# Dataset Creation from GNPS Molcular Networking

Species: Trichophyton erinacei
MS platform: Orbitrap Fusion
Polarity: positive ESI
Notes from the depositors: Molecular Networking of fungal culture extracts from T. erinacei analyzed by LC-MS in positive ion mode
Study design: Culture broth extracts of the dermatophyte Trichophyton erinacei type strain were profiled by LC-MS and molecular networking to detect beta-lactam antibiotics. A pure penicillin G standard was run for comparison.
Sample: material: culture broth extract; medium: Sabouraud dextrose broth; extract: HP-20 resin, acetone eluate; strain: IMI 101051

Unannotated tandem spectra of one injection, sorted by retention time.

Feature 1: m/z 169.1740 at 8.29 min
141.090:999 124.132:631 152.106:139 142.078:71 84.068:39 69.990:39

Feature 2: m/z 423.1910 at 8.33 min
405.245:999 357.151:865 279.169:147 387.218:81 358.040:61

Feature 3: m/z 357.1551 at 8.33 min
311.177:999 210.130:492 198.151:433 312.144:292 171.089:160 244.050:126 164.098:104 199.080:98 175.089:85 143.029:54 130.135:42 211.072:35 172.071:35

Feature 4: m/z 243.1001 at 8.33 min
172.101:999 198.102:729 200.059:711 226.043:264 200.964:154 173.047:135 216.085:125 199.081:103 227.127:40

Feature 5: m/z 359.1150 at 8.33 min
243.079:999 316.160:754 244.091:505 341.127:430 317.054:308 342.113:279 332.219:202 315.015:119 199.134:115 313.190:114 324.155:112 330.114:110 297.017:107 285.119:102 340.145:91 323.310:89 281.053:88 298.105:85 331.345:81 336.210:73 212.155:72 227.216:63 272.123:62 312.039:55 280.227:54 258.087:51 211.084:51 255.017:47 197.873:43 266.111:43 244.916:42 238.098:38 311.137:37 200.040:37 224.024:33 151.962:32

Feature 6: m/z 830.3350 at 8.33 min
733.260:999 755.330:900 416.217:861 545.181:788 658.280:715 734.174:512 446.159:484 756.222:483 415.253:447 546.175:357 727.368:328 313.238:321 517.269:304 387.185:271 620.295:267 563.391:200 656.322:188 559.120:186 728.462:180 629.263:174 628.168:150 811.255:133 488.276:125 418.329:119 241.999:114 518.195:113 639.318:109 743.009:107 442.092:105 639.979:104 657.335:103 720.052:103 341.142:99 318.242:99 401.311:90 734.804:83

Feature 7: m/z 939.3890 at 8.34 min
921.420:999 903.328:456 920.498:421 922.337:363 873.453:205 695.342:161 875.190:142 874.214:135 826.698:132 624.111:120 906.622:113 886.427:106 817.916:101 894.329:92 825.995:89 895.322:88 836.624:87 610.389:83 838.288:83 930.425:82 812.399:81 912.226:80 669.768:71 727.349:71 728.228:69 770.184:67 885.295:66 625.738:66 876.200:66 414.225:65 884.220:65 644.441:64 794.361:63 928.335:61 752.407:58 600.195:57

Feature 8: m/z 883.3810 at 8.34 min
855.200:999 866.302:811 865.347:619 642.290:539 543.162:511 856.212:314 412.241:204 794.339:183 786.195:171 531.134:162 656.232:152 784.160:144 755.266:141 736.221:138 695.240:127 597.374:125 560.232:114 342.173:108 467.263:102 730.198:100 624.176:99 514.720:99 602.251:98 766.147:97 268.128:91 713.298:91 470.279:89 658.147:86 826.302:86 673.294:79 725.180:79 819.407:79 579.242:77 849.332:76 668.240:74 491.142:71

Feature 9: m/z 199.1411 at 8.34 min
86.061:999 136.149:421 153.152:311 171.118:170 181.139:155 154.083:152 143.134:117 172.096:42 170.138:34

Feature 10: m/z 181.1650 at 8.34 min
153.188:999 86.090:517 70.068:115 154.159:87 113.075:87 136.136:84 68.000:54

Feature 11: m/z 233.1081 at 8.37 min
120.042:999 86.027:852 203.107:659 204.040:283 161.038:182 147.076:142 170.118:138 173.062:135 215.120:126 188.137:95 133.116:89 158.073:85 187.136:74 93.995:74 205.159:73 186.077:55 174.038:46 175.014:41 68.014:39 158.986:39 110.091:34 216.102:31

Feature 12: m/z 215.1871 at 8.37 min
120.139:999 187.165:850 170.077:160 188.137:89 67.978:61 121.035:49

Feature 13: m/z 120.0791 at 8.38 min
103.056:999 93.082:141 94.110:100 104.036:37

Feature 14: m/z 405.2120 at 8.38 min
357.160:999 286.163:631 387.184:618 377.210:197 388.127:139 358.043:105 369.109:74 376.042:67 287.054:62 386.212:58 359.170:57 256.123:57 339.179:54 274.091:49 360.062:49 281.065:46 309.088:45 258.036:35 120.062:33 362.135:30

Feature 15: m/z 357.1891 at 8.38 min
311.168:999 210.102:545 198.082:436 312.156:264 171.044:164 244.116:127 175.089:101 164.150:97 199.060:80 143.163:61 211.117:50 289.206:32 171.986:32

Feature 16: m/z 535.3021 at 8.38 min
507.258:999 422.241:979 464.237:666 407.215:413 508.200:318 423.250:196 465.226:171 365.184:130 517.289:94 408.249:81 516.205:76 518.216:76 424.186:64 506.503:59 341.171:59 406.074:55 391.299:47 491.297:45 169.175:39 379.396:38 325.125:37 466.053:35 311.198:31

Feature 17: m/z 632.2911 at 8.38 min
613.368:999 614.182:599 615.200:391 596.192:313 517.126:279 622.593:200 565.278:193 595.255:174 603.324:164 549.260:151 583.673:150 559.640:144 604.124:125 620.790:114 558.164:101 571.557:99 562.125:97 404.984:96 561.187:96 501.150:94 441.961:93 585.130:84 445.209:84 531.133:80 341.209:74 486.509:73 539.922:72 334.122:69 605.291:68 533.656:66 578.294:64 599.444:61 623.903:61 589.045:60 475.100:58 616.242:58

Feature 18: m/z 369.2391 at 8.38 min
254.165:999 255.083:148 226.194:139 225.160:125 340.201:33

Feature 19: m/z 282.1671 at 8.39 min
254.125:999 226.223:355 225.155:219 255.052:105 227.157:43

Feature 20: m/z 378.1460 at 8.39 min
360.204:999 361.130:866 335.073:748 359.135:697 350.118:683 291.156:642 333.244:477 349.155:466 351.113:442 317.069:400 331.105:354 332.183:255 250.091:224 318.220:223 235.085:208 265.079:193 292.023:182 306.134:179 230.980:175 279.125:174 237.176:146 220.100:145 217.126:141 336.168:138 334.238:135 252.104:133 290.091:131 247.099:131 337.002:130 330.125:128 261.183:124 222.036:122 233.107:122 264.175:113 320.063:110 192.965:108

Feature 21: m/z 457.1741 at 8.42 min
439.187:999 391.162:665 440.162:133 313.124:127 392.150:104 438.413:61 421.123:45

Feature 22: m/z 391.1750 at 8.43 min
244.094:999 345.189:905 198.184:745 245.003:264 346.167:236 171.029:221 175.169:104 199.115:100 143.019:84 226.161:53 128.162:49 129.980:36 152.963:33 176.015:31

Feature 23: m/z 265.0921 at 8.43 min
223.075:999 235.103:929 236.108:799 237.117:720 247.106:584 222.084:449 195.113:296 169.059:290 167.057:286 248.121:270 211.112:213 219.121:199 223.966:198 238.056:194 246.213:183 221.105:169 220.058:121 196.113:117 206.116:105 207.078:82 193.150:75 209.089:73 212.175:65 249.053:60 204.032:53 224.914:48 197.079:43 193.962:40 186.965:33 123.034:32 217.967:32 184.974:31 213.191:31

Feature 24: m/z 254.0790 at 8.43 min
157.064:999 185.097:279 130.057:139 235.147:124 226.232:124 236.087:90 237.032:77 225.129:74 158.072:67 212.085:64 211.119:62 169.083:59 227.277:57 86.069:40 186.089:30

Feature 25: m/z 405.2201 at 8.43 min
286.150:999 357.157:907 387.178:599 377.260:233 388.141:188 386.137:119 309.103:106 360.102:106 256.104:100 358.134:97 359.152:91 376.194:78 287.119:73 369.160:65 368.223:58 258.036:51 281.049:50 274.160:40 120.059:39 292.113:37 339.159:36 189.096:35 378.177:30

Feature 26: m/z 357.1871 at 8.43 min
311.169:999 198.093:604 210.173:561 312.139:368 171.092:193 199.042:117 244.073:113 164.066:68 175.079:65 211.112:62 143.101:59 226.156:58 130.058:53 339.174:46 245.005:35 153.038:34 329.217:30

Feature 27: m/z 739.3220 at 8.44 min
438.215:999 569.256:776 302.143:714 353.223:518 381.219:399 410.277:344 359.096:248 551.282:237 439.174:216 570.277:216 420.231:159 302.972:106 382.194:105 354.130:99 626.288:93 721.403:78 268.241:78 552.225:72 411.226:68 482.202:68 392.217:62 664.255:51 393.132:49 627.346:48 421.257:43 250.253:42 278.118:35 239.218:34 240.207:34 523.219:34 365.157:31

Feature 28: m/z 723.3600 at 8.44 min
705.355:999 695.316:403 648.274:381 535.262:217 553.221:205 706.338:156 696.261:142 649.226:132 592.241:131 381.191:129 610.287:126 677.285:96 438.171:84 353.290:82 611.194:56 678.333:51 536.076:50 630.236:49 620.346:37 687.254:36 456.175:35 704.390:34 554.179:33 507.231:32

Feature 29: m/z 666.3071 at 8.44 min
648.322:999 591.300:696 638.333:423 496.208:273 381.199:239 620.283:175 478.315:156 553.260:152 649.290:143 535.172:142 592.279:140 353.163:140 563.333:140 639.335:137 382.134:66 564.240:46 573.265:45 497.321:45 450.433:42 466.070:42 449.198:39 545.990:36 574.255:34 456.188:31 494.198:30

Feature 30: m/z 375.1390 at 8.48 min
346.179:999 218.091:822 357.225:584 347.160:454 272.169:424 300.142:343 358.080:338 228.140:263 330.186:232 356.211:206 243.130:157 273.071:130 190.019:109 219.082:98 262.052:84 313.070:81 345.126:65 329.125:63 245.995:55 301.117:52 245.182:52 261.102:52 231.121:51 304.055:50 331.078:49 314.087:49 348.062:47 199.127:45 244.075:41 226.045:40 259.167:40 318.117:39 305.152:35 309.192:35 344.186:34 359.062:34

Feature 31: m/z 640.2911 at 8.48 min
612.215:999 622.297:477 613.257:263 569.304:198 472.160:191 543.226:154 623.301:124 493.223:115 498.243:98 415.231:74 544.258:60 494.176:53 454.118:53 470.219:48 595.293:47 285.145:45 444.205:45 553.328:44 525.242:44 486.097:42 570.241:42 583.216:40 526.239:36 473.231:31

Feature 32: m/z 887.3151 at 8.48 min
812.329:999 416.277:644 713.298:323 813.355:320 794.297:290 472.156:225 733.338:203 869.326:178 341.226:173 695.214:111 784.340:97 642.378:86 444.166:72 870.214:67 417.301:64 658.210:64 714.249:63 313.309:59 585.248:58 685.180:56 563.243:56 473.208:55 614.332:52 454.254:47 785.356:44 795.158:43 696.770:42 814.362:41 830.338:34 796.087:33 415.229:32 342.162:32 859.695:32 399.037:31 624.187:31 647.153:30

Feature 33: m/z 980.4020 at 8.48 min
952.395:999 640.249:934 881.341:734 953.307:544 882.276:407 962.343:407 755.374:372 812.313:336 963.443:297 612.297:220 641.328:202 865.366:160 863.287:131 794.329:121 810.291:115 883.269:108 756.283:100 622.143:90 510.232:89 694.274:89 813.279:88 643.195:79 853.347:78 765.176:78 866.381:69 396.080:69 713.218:65 936.241:64 909.388:62 585.175:58 472.229:56 299.292:56 611.319:56 613.284:55 416.007:54 849.277:54

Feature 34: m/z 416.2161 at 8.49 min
341.209:999 313.214:296 242.073:188 342.115:158 314.257:52 171.063:45 397.240:41 398.213:38 243.105:37

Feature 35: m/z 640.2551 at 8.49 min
612.294:999 622.206:693 543.252:290 613.255:245 472.184:202 493.226:185 623.291:176 569.170:140 415.147:140 498.211:107 470.271:88 595.240:80 387.193:61 318.091:57 494.215:55 454.101:52 570.164:50 473.171:49 525.315:43 554.304:39 444.170:38 571.449:37 268.260:37 544.247:35 477.241:33 527.388:33 499.017:32 584.142:31

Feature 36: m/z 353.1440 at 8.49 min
307.149:999 335.113:297 308.101:224 323.119:139 336.095:80 309.115:38 324.104:33 293.100:33

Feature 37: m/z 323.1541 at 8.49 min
279.120:999 280.094:247 295.108:206 277.164:139 251.068:110 294.176:79 250.119:51 278.213:47 296.069:45 305.122:39 261.148:34

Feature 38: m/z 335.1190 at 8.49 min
307.114:999 308.088:249 291.122:163 263.107:68 293.069:41 292.046:40 289.066:33

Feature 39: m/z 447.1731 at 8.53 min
419.233:999 277.117:159 334.082:106 429.171:96 300.165:91 420.192:65 261.145:65 401.176:55 318.145:42 233.141:37 402.199:32

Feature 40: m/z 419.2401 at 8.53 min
345.137:999 317.212:343 334.143:220 402.206:213 346.166:212 401.188:109 318.188:97 277.140:50 403.196:48 300.173:46 272.118:38
